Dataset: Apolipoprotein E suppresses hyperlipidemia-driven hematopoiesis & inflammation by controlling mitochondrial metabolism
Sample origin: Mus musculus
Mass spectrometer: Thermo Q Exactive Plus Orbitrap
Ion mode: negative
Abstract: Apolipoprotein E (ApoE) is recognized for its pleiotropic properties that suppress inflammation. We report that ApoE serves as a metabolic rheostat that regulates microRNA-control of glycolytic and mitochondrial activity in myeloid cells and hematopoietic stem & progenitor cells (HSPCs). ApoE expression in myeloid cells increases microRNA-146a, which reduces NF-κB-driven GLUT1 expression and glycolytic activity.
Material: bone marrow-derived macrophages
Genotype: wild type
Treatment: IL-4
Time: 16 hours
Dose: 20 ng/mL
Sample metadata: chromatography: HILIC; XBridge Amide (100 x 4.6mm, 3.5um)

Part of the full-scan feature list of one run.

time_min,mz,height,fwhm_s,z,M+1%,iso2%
13.23,190.036,2.6e5,10,-,-,-
13.23,249.062,2.1e5,12,-,-,-
13.23,166.975,1.9e5,8,-,-,-
13.23,247.046,1.2e5,15,-,-,-
13.23,272.883,1.1e5,50,-,-,-
13.23,508.027,7.1e4,17,-,-,-
13.26,448.005,2.6e5,18,-,-,-
13.26,289.033,1.2e5,12,-,-,-
13.26,463.979,6.8e4,15,-,-,-
13.26,139.951,6.1e4,22,-,-,-
13.29,143.035,5.3e5,13,-,-,-
13.29,103.004,3.1e5,13,-,-,-
13.29,99.045,1.7e5,10,-,-,-
13.29,125.900,1.3e5,17,-,-,-
13.29,122.025,9.5e4,12,-,-,-
13.31,184.986,2.5e5,24,-,-,-
13.31,141.063,1.3e5,32,-,-,-
13.31,275.089,7.2e4,12,-,-,-
13.34,261.038,1.2e5,15,-,-,-
13.34,201.136,6.9e4,24,-,-,-
13.40,140.842,1.8e5,22,-,-,-
13.40,221.061,7.7e4,20,-,-,-
13.43,196.013,4.1e5,12,-,-,-
13.45,92.928,1.9e5,12,-,-,-
13.45,319.044,1.6e5,12,-,-,-
13.45,94.925,1.3e5,10,-,-,-
13.45,122.025,9.4e4,12,-,-,-
13.45,338.067,8.4e4,7,-,-,-
13.45,141.036,8.2e4,25,-,-,-
13.45,217.995,5.8e4,10,-,-,-
13.48,141.012,3.5e5,44,-,-,-
13.48,251.981,1.1e5,27,-,-,-
13.48,119.947,7.2e4,20,-,-,-
13.51,261.073,3.2e5,10,1,11,-
13.51,328.960,1.6e5,22,-,-,-
13.51,236.953,1.0e5,29,-,-,-
13.51,119.031,8.3e4,52,-,-,-
13.51,135.020,8.2e4,49,-,-,-
13.51,293.029,7.8e4,25,-,-,-
13.54,286.912,7.6e5,32,-,-,-
